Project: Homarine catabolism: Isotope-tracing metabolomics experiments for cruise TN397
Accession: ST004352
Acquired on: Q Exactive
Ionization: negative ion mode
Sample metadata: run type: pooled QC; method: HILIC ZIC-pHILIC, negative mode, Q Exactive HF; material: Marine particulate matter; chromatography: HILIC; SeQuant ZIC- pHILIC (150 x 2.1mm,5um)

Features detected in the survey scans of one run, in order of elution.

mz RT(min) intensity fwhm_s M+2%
214.0805 17.70 8.6e4 12 -
133.9842 17.72 1.4e5 90 -
237.1243 17.72 3.8e4 38 -
96.9590 17.76 4.3e5 36 -
132.0558 17.76 3.0e5 4 -
92.0243 17.76 2.2e5 5 -
68.0129 17.76 1.8e5 5 -
145.0511 17.76 1.7e5 8 -
122.0349 17.76 1.6e5 6 -
148.0508 17.76 1.5e5 8 -
105.0447 17.76 1.4e5 5 -
136.0507 17.76 1.4e5 9 -
121.0509 17.76 1.4e5 8 -
163.0617 17.76 1.3e5 4 -
124.0506 17.76 1.3e5 12 -
118.0400 17.76 1.2e5 8 -
131.0354 17.76 1.1e5 7 -
134.0350 17.76 1.1e5 6 -
133.0510 17.76 1.0e5 8 -
171.0669 17.76 9.8e4 4 -
107.0240 17.76 8.9e4 6 -
90.0087 17.76 8.4e4 4 -
172.0623 17.76 5.3e4 6 -
96.0556 17.76 4.1e4 11 -
84.0192 17.78 4.2e4 7 -
172.9573 17.81 3.9e4 42 -
88.0393 17.84 3.8e4 9 -
61.0173 17.86 4.2e5 5 -
211.9118 17.87 5.3e4 9 -
212.2359 17.87 3.8e4 13 -
129.0912 17.89 1.3e5 289 -
151.0392 17.89 3.9e4 22 -
138.0188 17.90 8.2e4 104 -
120.0557 17.95 6.9e4 8 -
61.0033 17.95 5.9e4 7 -
115.0754 17.97 3.6e5 4 -
107.0353 17.97 2.6e5 5 -
61.0013 18.00 1.9e5 11 -
337.9063 18.00 4.0e4 9 -
102.9876 18.03 4.4e4 14 -
61.0273 18.04 6.5e4 6 -
208.9495 18.06 4.1e4 7 -
215.0095 18.07 4.8e4 22 -
61.0431 18.15 4.7e4 11 -
68.0243 18.17 7.4e4 20 -
128.0092 18.17 4.5e4 9 -
188.9539 18.17 3.7e4 11 -
214.0804 18.18 9.7e4 29 -
61.0016 18.20 3.6e5 10 -
210.0592 18.20 1.2e5 23 -
61.0359 18.20 1.0e5 18 -
61.0368 18.20 6.7e4 6 -
122.0344 18.20 5.3e4 7 -
117.0911 18.20 5.2e4 24 -
141.0007 18.22 8.7e4 33 -
116.0788 18.22 4.2e4 49 -
90.0087 18.25 2.1e5 5 -
107.0433 18.25 1.8e5 4 -
121.0397 18.25 1.7e5 4 -
118.0400 18.25 1.5e5 5 -
162.0665 18.25 1.3e5 4 -
126.0299 18.25 6.3e4 18 -
89.0134 18.25 5.6e4 7 -
115.0139 18.25 4.4e4 22 -
61.2216 18.26 4.7e4 7 -
150.9586 18.29 4.8e4 96 -
228.0698 18.29 4.8e4 63 -
92.0494 18.31 1.4e5 37 -
82.9598 18.31 6.6e4 29 -
100.0029 18.32 5.6e4 38 -
85.0396 18.32 4.1e4 7 -
151.0392 18.34 4.1e4 20 -
143.0705 18.34 4.0e4 12 -
79.0290 18.37 4.4e4 14 -
107.0371 18.37 4.3e4 11 -
133.0591 18.39 6.5e4 15 -
165.0405 18.39 5.1e4 13 -
94.0400 18.39 4.3e4 14 -
72.0080 18.40 6.8e4 30 -
272.9243 18.40 5.3e4 6 -
92.0324 18.40 4.8e4 9 -
212.1313 18.40 3.8e4 6 -
61.0175 18.42 3.6e5 7 -
107.0240 18.42 2.4e5 6 -
69.0082 18.42 1.6e5 17 -
211.9122 18.42 6.5e4 6 -
116.0343 18.42 4.1e4 12 -
82.0287 18.43 4.2e5 14 -
81.0447 18.43 3.5e5 17 -
76.9868 18.43 2.2e5 6 -
100.9845 18.43 1.4e5 27 -
67.0289 18.43 1.3e5 15 -
76.0028 18.43 9.6e4 14 -
73.0158 18.43 7.6e4 13 -
98.0349 18.43 7.0e4 35 -
71.0127 18.43 6.5e4 29 -
103.0390 18.43 4.1e4 10 -
88.0393 18.43 3.7e4 11 -
208.9495 18.43 3.7e4 30 -
173.0826 18.46 8.7e4 7 -
193.0727 18.46 5.5e4 6 -
147.0304 18.46 4.5e4 12 -
120.0557 18.48 4.1e5 9 -
134.0350 18.48 3.8e5 10 -
95.0240 18.48 3.7e5 9 -
90.0086 18.48 3.7e5 5 -
163.0618 18.48 3.5e5 10 -
118.0400 18.48 3.3e5 5 -
130.0401 18.48 3.3e5 5 -
93.0083 18.48 3.2e5 5 -
66.0085 18.48 3.1e5 14 -
110.0349 18.48 3.1e5 9 -
107.0240 18.48 3.1e5 5 -
121.0509 18.48 3.1e5 10 -
157.0512 18.48 3.0e5 4 -
124.0506 18.48 2.9e5 10 -
150.0664 18.48 2.8e5 5 -
133.0510 18.48 2.7e5 6 -
97.0396 18.48 2.6e5 20 -
86.0236 18.48 2.6e5 22 -
121.0397 18.48 2.5e5 5 -
108.0192 18.48 2.5e5 9 -
159.0668 18.48 2.5e5 5 -
175.0618 18.48 2.4e5 5 -
171.0669 18.48 2.4e5 4 -
123.0554 18.48 2.4e5 10 -
111.0553 18.48 2.4e5 12 -
98.0236 18.48 2.3e5 21 -
99.0189 18.48 2.2e5 17 -
147.0668 18.48 2.0e5 9 -
125.0346 18.48 1.7e5 10 -
111.0190 18.48 1.6e5 10 -
65.9974 18.48 1.6e5 11 -
116.0244 18.48 1.6e5 5 -
119.0241 18.48 1.5e5 6 -
149.0460 18.48 1.4e5 14 -
84.0192 18.48 1.4e5 15 -
137.0347 18.48 1.4e5 13 -
189.0776 18.48 1.4e5 5 -
138.0664 18.48 1.4e5 6 -
177.0776 18.48 1.4e5 6 -
186.0780 18.48 1.3e5 9 -
190.0729 18.48 1.3e5 4 -
144.0559 18.48 1.3e5 7 -
161.0461 18.48 1.3e5 6 -
160.0507 18.48 1.3e5 4 -
89.0134 18.48 1.3e5 5 -
113.0346 18.48 1.2e5 11 -
152.0458 18.48 1.2e5 8 -
114.0186 18.48 1.2e5 14 -
187.0620 18.48 1.1e5 7 -
94.0287 18.48 1.1e5 15 -
96.0556 18.48 1.1e5 9 -
172.0623 18.48 1.1e5 6 -
214.0807 18.48 1.0e5 21 -
135.0555 18.48 1.0e5 7 -
133.0398 18.48 9.8e4 20 -
173.0462 18.48 9.6e4 6 -
139.0504 18.48 9.5e4 7 -
198.0780 18.48 9.5e4 4 -
164.0458 18.48 9.3e4 12 -
96.0080 18.48 9.1e4 13 -
134.0714 18.48 8.9e4 18 -
138.0300 18.48 8.9e4 13 -
94.0036 18.48 8.7e4 12 -
123.0190 18.48 8.6e4 13 -
202.0731 18.48 8.6e4 6 -
72.9919 18.48 8.3e4 11 -
135.0302 18.48 8.2e4 17 -
216.0890 18.48 8.1e4 7 -
146.0352 18.48 8.0e4 13 -
120.0193 18.48 7.5e4 18 -
108.0557 18.48 7.4e4 17 -
157.0113 18.48 7.3e4 37 -
110.0237 18.48 6.8e4 12 -
127.0503 18.48 6.7e4 16 -
160.0621 18.48 6.3e4 16 -
151.0505 18.48 6.1e4 14 -
184.0624 18.48 6.1e4 18 -
228.0887 18.48 6.0e4 12 -
117.0199 18.48 5.7e4 6 -
119.0605 18.48 5.6e4 7 -
142.0401 18.48 5.6e4 7 -
179.0569 18.48 5.5e4 12 -
135.0667 18.48 5.2e4 12 -
162.0778 18.48 5.1e4 9 -
185.0827 18.48 5.0e4 7 -
174.0667 18.48 5.0e4 6 -
156.0559 18.48 4.8e4 6 -
117.0448 18.48 4.6e4 9 -
112.0142 18.48 4.5e4 49 -
96.0444 18.48 4.5e4 6 -
119.0353 18.48 4.2e4 7 -
162.0666 18.49 2.0e5 11 -
146.0715 18.49 1.2e5 5 -
140.0457 18.49 1.1e5 14 -
166.0616 18.49 9.6e4 12 -
201.0776 18.49 8.7e4 6 -
104.0243 18.49 8.5e4 19 -
61.0272 18.49 8.3e4 10 -
